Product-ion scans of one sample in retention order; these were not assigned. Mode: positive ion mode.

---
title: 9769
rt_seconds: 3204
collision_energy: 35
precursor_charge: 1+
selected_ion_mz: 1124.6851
mz: [994.5861, 995.6484, 1065.6558, 1066.6406, 1105.6489, 1106.6230]
relInt: [6, 8, 95, 100, 22, 23]

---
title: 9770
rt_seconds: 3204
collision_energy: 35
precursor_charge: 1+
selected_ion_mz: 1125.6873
mz: [995.6492, 996.6189, 1066.5957, 1067.6538, 1106.6342, 1107.6885]
relInt: [7, 6, 100, 82, 23, 23]

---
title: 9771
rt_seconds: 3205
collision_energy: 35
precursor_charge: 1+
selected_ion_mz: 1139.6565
mz: [1081.5833, 1121.5767]
relInt: [100, 39]

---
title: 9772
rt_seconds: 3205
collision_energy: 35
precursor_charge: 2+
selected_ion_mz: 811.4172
mz: [666.0781, 679.7858, 680.4771, 722.3718, 723.1546, 727.7397, 736.5765, 737.4622, 788.1290, 789.0519, 793.0912, 793.8779, 801.7302, 1065.4689, 1066.4307, 1164.5042, 1165.5400, 1221.6040, 1222.5343]
relInt: [15, 24, 32, 6, 9, 5, 100, 21, 17, 5, 8, 6, 6, 7, 6, 13, 12, 6, 5]

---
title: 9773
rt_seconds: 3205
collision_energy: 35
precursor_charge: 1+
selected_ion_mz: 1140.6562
mz: [1054.6277, 1081.6150, 1082.5713, 1121.6111, 1122.6201]
relInt: [4, 82, 100, 29, 38]

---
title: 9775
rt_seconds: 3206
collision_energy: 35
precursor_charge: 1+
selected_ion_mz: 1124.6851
mz: [994.5953, 995.6108, 1038.5831, 1065.6182, 1066.6141, 1105.6499, 1106.6771]
relInt: [7, 7, 5, 96, 100, 23, 25]

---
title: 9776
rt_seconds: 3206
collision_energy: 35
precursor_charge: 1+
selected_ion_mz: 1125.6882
mz: [995.6361, 1066.5702, 1067.6058, 1106.6260, 1107.6897]
relInt: [8, 100, 80, 23, 22]

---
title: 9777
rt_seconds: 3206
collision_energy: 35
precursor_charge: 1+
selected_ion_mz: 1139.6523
mz: [1010.5684, 1081.6016, 1121.6260]
relInt: [4, 100, 37]

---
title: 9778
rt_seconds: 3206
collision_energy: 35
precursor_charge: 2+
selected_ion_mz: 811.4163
mz: [665.8339, 666.5173, 680.1336, 680.9661, 722.7024, 736.3230, 737.0463, 788.1762, 788.9919, 793.1718, 794.0201, 801.7201, 994.4587, 1065.4409, 1066.4731, 1164.5295, 1165.5587, 1166.6783, 1221.5514, 1222.6387]
relInt: [6, 11, 63, 13, 17, 56, 100, 24, 9, 9, 10, 8, 5, 8, 7, 16, 14, 6, 6, 7]

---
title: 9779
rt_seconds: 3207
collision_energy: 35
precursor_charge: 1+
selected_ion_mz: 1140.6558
mz: [1081.6312, 1082.6163, 1121.6481, 1122.6653]
relInt: [100, 98, 36, 37]

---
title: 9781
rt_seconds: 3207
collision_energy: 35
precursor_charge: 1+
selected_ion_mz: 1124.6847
mz: [995.6251, 1065.6472, 1066.6235, 1105.7406, 1106.6477]
relInt: [7, 34, 100, 9, 23]

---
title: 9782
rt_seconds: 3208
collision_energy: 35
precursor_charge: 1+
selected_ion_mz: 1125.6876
mz: [995.6755, 996.7122, 1066.5468, 1067.5970, 1106.6410, 1107.6591]
relInt: [6, 5, 100, 85, 22, 22]

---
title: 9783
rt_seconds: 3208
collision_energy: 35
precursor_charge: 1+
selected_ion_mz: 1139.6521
mz: [1081.5706, 1121.6270]
relInt: [100, 39]

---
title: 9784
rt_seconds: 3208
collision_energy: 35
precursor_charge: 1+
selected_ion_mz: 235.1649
mz: [86.0775, 118.1699]
relInt: [100, 13]

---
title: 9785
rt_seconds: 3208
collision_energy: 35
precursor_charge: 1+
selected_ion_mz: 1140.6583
mz: [1011.6614, 1081.6128, 1082.5940, 1121.5878, 1122.6145]
relInt: [5, 69, 100, 23, 39]

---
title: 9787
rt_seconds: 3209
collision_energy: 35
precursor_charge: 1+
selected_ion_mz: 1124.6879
mz: [994.6353, 995.6367, 1038.6411, 1065.5793, 1066.6200, 1105.7815, 1106.6676]
relInt: [4, 6, 5, 42, 100, 12, 22]

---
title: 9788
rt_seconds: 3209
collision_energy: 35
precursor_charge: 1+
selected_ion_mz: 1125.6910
mz: [995.5613, 996.6659, 1066.5706, 1067.6169, 1106.5972, 1107.6019]
relInt: [6, 7, 94, 100, 19, 27]

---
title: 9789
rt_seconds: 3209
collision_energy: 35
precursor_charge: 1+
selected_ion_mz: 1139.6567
mz: [1081.5576, 1121.5649]
relInt: [100, 38]

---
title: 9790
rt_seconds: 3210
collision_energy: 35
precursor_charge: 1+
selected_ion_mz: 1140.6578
mz: [1010.5518, 1081.6412, 1082.5834, 1121.6174, 1122.5759]
relInt: [4, 100, 94, 38, 40]

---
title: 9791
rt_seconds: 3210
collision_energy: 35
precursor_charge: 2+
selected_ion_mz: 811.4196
mz: [666.0805, 679.8073, 680.5198, 722.3675, 723.1126, 736.6591, 737.4836, 788.1834, 788.9343, 793.7469, 1065.5106, 1164.5626, 1165.6012, 1166.6090, 1221.5759, 1222.5564]
relInt: [13, 22, 35, 6, 11, 100, 28, 15, 6, 9, 6, 15, 14, 4, 7, 5]

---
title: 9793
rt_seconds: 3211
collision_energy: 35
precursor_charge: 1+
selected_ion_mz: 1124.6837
mz: [994.5605, 995.6244, 1037.6360, 1038.6650, 1065.6462, 1066.6333, 1105.6829, 1106.6600]
relInt: [7, 7, 4, 4, 100, 100, 22, 25]

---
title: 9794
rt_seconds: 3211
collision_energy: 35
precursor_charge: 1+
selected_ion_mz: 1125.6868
mz: [995.7725, 996.6185, 1065.8145, 1066.6543, 1067.6096, 1106.6162, 1107.6689]
relInt: [4, 7, 5, 56, 100, 13, 26]

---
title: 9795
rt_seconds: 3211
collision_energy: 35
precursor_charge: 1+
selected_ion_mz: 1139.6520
mz: [1081.5791, 1121.6224]
relInt: [100, 37]

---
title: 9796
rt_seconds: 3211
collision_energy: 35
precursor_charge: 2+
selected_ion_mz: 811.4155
mz: [666.4998, 679.9758, 680.5855, 722.7302, 723.4781, 728.0223, 736.6685, 737.5064, 788.2175, 788.9200, 793.2197, 794.1429, 801.7195, 1065.5081, 1066.5049, 1164.5071, 1165.5566, 1166.5386, 1221.6497, 1222.5955]
relInt: [13, 22, 37, 13, 6, 6, 100, 32, 20, 5, 7, 8, 5, 5, 6, 13, 17, 5, 6, 7]

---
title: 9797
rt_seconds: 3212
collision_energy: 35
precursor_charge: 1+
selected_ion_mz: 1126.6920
mz: [996.6421, 1066.8274, 1067.6882, 1068.6246, 1107.6545, 1108.6652]
relInt: [6, 17, 100, 54, 26, 15]

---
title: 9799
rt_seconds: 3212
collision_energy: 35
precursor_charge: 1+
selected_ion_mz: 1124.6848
mz: [994.5721, 995.5481, 1065.6637, 1066.6289, 1105.6477, 1106.6553]
relInt: [5, 7, 67, 100, 14, 26]

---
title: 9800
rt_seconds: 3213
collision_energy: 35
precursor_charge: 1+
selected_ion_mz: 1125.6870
mz: [995.5853, 996.6050, 1066.6113, 1067.6289, 1096.7598, 1106.6497, 1107.6870]
relInt: [8, 7, 100, 93, 4, 26, 24]

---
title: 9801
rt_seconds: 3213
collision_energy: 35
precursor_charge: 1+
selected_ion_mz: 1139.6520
mz: [1081.5690, 1121.5645]
relInt: [100, 40]

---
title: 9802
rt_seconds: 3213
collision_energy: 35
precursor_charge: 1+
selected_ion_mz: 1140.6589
mz: [1010.7026, 1081.6112, 1082.5939, 1121.6467, 1122.6332]
relInt: [5, 100, 82, 37, 31]

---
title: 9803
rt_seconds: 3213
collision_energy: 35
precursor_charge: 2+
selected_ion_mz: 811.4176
mz: [666.2548, 666.8988, 680.1909, 680.9782, 722.7381, 723.4623, 727.9516, 736.4612, 737.0759, 737.9525, 788.4820, 793.1838, 794.0681, 802.4056, 1065.4907, 1066.5269, 1164.6117, 1165.6271, 1166.6586, 1221.6898, 1222.5859, 1223.6536]
relInt: [11, 5, 55, 16, 17, 5, 8, 46, 100, 9, 32, 4, 10, 4, 5, 7, 13, 20, 6, 6, 10, 5]

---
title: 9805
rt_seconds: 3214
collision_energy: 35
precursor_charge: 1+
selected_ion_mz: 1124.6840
mz: [994.5962, 995.6506, 1038.6145, 1065.6477, 1066.6277, 1105.6711, 1106.6417]
relInt: [6, 7, 4, 58, 100, 13, 24]

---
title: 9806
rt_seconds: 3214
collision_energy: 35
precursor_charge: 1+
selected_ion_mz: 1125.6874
mz: [995.5938, 996.6768, 1039.7136, 1066.5359, 1067.6272, 1096.6041, 1097.6841, 1106.6660, 1107.6698]
relInt: [6, 7, 4, 91, 100, 4, 5, 20, 28]

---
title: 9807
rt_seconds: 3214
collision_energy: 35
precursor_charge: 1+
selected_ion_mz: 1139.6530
mz: [1081.6014, 1121.6322]
relInt: [100, 38]

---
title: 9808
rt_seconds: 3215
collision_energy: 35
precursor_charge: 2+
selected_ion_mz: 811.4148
mz: [665.7817, 666.5403, 680.1425, 680.9830, 722.6547, 728.1595, 736.6356, 737.4457, 787.8585, 788.5347, 793.6552, 801.9248, 1065.5071, 1066.5258, 1164.4868, 1165.5496, 1221.5797, 1222.5712]
relInt: [6, 9, 42, 9, 11, 5, 100, 20, 9, 13, 7, 6, 6, 5, 11, 11, 5, 5]

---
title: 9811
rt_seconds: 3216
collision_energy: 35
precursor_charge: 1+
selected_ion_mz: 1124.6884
mz: [994.5380, 995.5638, 1065.6813, 1066.6113, 1105.6409, 1106.6195]
relInt: [7, 7, 96, 100, 20, 28]

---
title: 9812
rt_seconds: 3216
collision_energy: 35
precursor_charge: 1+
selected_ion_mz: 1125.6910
mz: [995.5276, 996.6110, 1039.6064, 1065.9167, 1066.8080, 1067.6823, 1106.6364, 1107.6744]
relInt: [5, 7, 5, 8, 72, 100, 13, 32]

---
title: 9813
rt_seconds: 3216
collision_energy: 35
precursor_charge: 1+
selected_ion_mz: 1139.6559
mz: [1081.5527, 1121.6112]
relInt: [100, 41]

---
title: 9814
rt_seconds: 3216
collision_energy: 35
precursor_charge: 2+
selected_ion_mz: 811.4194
mz: [666.3262, 680.1962, 680.9899, 722.7462, 723.5364, 728.0809, 736.3298, 737.0449, 787.8640, 788.5511, 793.1502, 794.0321, 1065.4880, 1066.4589, 1164.5193, 1165.5620, 1166.5940, 1221.6993, 1222.6735]
relInt: [15, 55, 16, 15, 6, 6, 39, 100, 7, 23, 9, 9, 6, 5, 16, 15, 6, 6, 7]

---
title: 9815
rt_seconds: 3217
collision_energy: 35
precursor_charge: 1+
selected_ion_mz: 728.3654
mz: [345.4148, 459.3392, 471.2613, 566.7758, 630.6257, 642.3722, 648.6404, 664.4959, 670.9858, 681.6525, 682.7708, 684.0387, 699.9002, 709.6345, 719.5886]
relInt: [4, 5, 7, 4, 4, 5, 5, 5, 6, 100, 44, 6, 9, 14, 5]

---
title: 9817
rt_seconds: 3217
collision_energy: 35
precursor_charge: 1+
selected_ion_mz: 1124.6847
mz: [994.5032, 995.6097, 1038.6633, 1065.6451, 1066.6089, 1105.7542, 1106.6292]
relInt: [4, 8, 5, 45, 100, 11, 22]

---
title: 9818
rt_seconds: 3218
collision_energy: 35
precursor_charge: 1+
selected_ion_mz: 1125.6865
mz: [995.7396, 996.7123, 1066.5972, 1067.5927, 1106.6224, 1107.6454]
relInt: [5, 6, 100, 95, 24, 26]

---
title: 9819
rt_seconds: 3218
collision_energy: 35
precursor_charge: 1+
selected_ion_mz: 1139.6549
mz: [1010.4781, 1081.5814, 1121.6238]
relInt: [4, 100, 39]

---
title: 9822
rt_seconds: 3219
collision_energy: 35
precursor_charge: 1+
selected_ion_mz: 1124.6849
mz: [994.5581, 995.5219, 1065.6526, 1066.5986, 1105.6301, 1106.6274]
relInt: [5, 8, 67, 100, 15, 25]

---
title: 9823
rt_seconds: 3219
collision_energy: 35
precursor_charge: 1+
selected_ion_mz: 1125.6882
mz: [995.6028, 996.6700, 1039.6853, 1066.6213, 1067.6377, 1106.7325, 1107.6613]
relInt: [7, 8, 4, 98, 100, 20, 29]

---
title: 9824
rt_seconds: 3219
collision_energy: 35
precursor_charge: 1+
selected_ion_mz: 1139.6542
mz: [1010.5862, 1081.5566, 1121.6133]
relInt: [5, 100, 39]

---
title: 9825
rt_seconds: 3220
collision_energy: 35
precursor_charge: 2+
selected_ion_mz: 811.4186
mz: [666.2652, 680.2377, 681.0244, 722.9898, 727.7988, 736.9231, 737.9053, 788.0556, 788.7280, 793.5649, 802.0432, 1065.5144, 1066.4062, 1164.4988, 1165.6274, 1166.5974, 1222.6262]
relInt: [12, 33, 13, 14, 4, 100, 5, 4, 17, 7, 4, 5, 5, 7, 16, 5, 8]

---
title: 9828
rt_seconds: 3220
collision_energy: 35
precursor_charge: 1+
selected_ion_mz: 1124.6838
mz: [994.5923, 995.6162, 1065.6266, 1066.6113, 1105.7190, 1106.6191]
relInt: [6, 7, 69, 100, 19, 23]

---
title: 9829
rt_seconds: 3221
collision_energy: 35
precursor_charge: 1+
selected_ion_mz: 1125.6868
mz: [995.7028, 996.6978, 1066.5640, 1067.6141, 1097.6714, 1106.5889, 1107.6536]
relInt: [7, 6, 82, 100, 6, 20, 26]

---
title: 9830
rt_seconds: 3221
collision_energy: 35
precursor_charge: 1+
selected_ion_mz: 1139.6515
mz: [1010.5420, 1081.5830, 1121.5851]
relInt: [4, 100, 36]

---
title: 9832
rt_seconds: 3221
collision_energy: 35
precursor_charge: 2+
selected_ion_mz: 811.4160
mz: [665.8465, 666.5171, 680.1202, 680.9611, 722.7157, 727.8183, 728.4799, 736.3350, 736.9997, 788.2136, 788.9918, 793.2068, 793.8112, 801.8473, 995.5651, 1065.5000, 1066.5696, 1164.5009, 1165.5071, 1166.4972, 1221.5656, 1222.5662]
relInt: [6, 13, 71, 16, 17, 5, 6, 57, 100, 17, 9, 7, 7, 7, 5, 10, 6, 16, 18, 4, 7, 8]

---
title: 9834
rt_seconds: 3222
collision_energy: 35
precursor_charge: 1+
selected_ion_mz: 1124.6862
mz: [994.5779, 995.6488, 1065.6624, 1066.6274, 1096.6499, 1105.8147, 1106.6591]
relInt: [5, 6, 58, 100, 5, 20, 22]

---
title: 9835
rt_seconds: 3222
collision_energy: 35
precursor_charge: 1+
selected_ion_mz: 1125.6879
mz: [995.6257, 996.6825, 1039.7231, 1066.0533, 1066.7223, 1067.6266, 1106.6218, 1107.6414]
relInt: [9, 6, 5, 17, 99, 100, 26, 28]

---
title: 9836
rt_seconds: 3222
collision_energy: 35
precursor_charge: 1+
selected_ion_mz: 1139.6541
mz: [1010.5300, 1080.9084, 1081.5874, 1121.6328]
relInt: [4, 10, 100, 40]

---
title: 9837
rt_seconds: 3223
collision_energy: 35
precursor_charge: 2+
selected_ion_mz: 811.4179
mz: [665.9415, 666.5458, 680.2150, 680.9825, 722.8468, 723.5347, 727.7150, 736.7239, 737.3922, 788.5001, 793.2092, 794.0546, 802.0034, 995.3765, 1065.4324, 1066.5648, 1164.7434, 1165.6390, 1166.6973, 1221.7241, 1222.7147]
relInt: [5, 12, 44, 17, 16, 7, 5, 100, 26, 19, 7, 8, 4, 4, 5, 6, 10, 15, 5, 7, 7]

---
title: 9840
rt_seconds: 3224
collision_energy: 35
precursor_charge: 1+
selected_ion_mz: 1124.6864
mz: [994.5369, 995.6282, 1038.5988, 1065.6615, 1066.6113, 1105.6962, 1106.6553]
relInt: [6, 7, 4, 72, 100, 17, 25]

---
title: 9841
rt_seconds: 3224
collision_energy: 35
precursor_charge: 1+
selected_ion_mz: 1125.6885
mz: [995.6263, 996.6910, 1066.0723, 1066.7122, 1067.6145, 1096.6492, 1106.6790, 1107.6572]
relInt: [9, 5, 19, 100, 77, 5, 26, 20]

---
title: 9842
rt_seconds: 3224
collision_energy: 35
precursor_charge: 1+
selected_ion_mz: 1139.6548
mz: [1081.5518, 1121.6172]
relInt: [100, 38]

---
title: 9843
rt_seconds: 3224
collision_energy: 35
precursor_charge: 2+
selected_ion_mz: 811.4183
mz: [666.4422, 680.3658, 723.0302, 728.2192, 736.8406, 737.5549, 788.5090, 793.5643, 801.9863, 1066.4792, 1164.6018, 1165.5751, 1166.6589, 1222.6498]
relInt: [15, 68, 11, 8, 100, 30, 28, 12, 5, 8, 9, 18, 6, 7]

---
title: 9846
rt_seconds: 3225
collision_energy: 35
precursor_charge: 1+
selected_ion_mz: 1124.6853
mz: [995.7285, 1065.6130, 1066.5995, 1096.6019, 1105.6936, 1106.6024]
relInt: [7, 44, 100, 4, 10, 24]

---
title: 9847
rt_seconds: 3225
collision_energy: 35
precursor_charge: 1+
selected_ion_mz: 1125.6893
mz: [996.6312, 1066.1243, 1066.8855, 1067.6736, 1097.6858, 1106.7617, 1107.6826]
relInt: [8, 12, 46, 100, 5, 8, 29]

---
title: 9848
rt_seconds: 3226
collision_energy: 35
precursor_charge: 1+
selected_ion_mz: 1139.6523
mz: [1010.5439, 1081.5708, 1121.5852]
relInt: [4, 100, 38]

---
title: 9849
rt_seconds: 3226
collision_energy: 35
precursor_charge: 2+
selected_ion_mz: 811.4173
mz: [666.1808, 680.3535, 723.0557, 728.0798, 736.7573, 737.5555, 788.3146, 789.0111, 793.6664, 1065.5178, 1066.4956, 1164.5376, 1165.5244, 1166.5371, 1221.7534, 1222.6271]
relInt: [17, 57, 11, 9, 100, 35, 16, 6, 13, 6, 8, 9, 15, 5, 5, 6]

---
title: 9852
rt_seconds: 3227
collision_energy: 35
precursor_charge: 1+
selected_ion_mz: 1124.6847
mz: [994.6157, 995.6284, 1065.6237, 1066.5967, 1096.5996, 1105.6511, 1106.6532]
relInt: [7, 8, 91, 100, 4, 22, 22]

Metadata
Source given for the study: Brassica oleracea var. capitata
MS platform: LTQ-FT (Thermo Fisher Scientific)
Sample: tissue: leaf; cultivar: T-767; organism: Brassica oleracea var. capitata
Title: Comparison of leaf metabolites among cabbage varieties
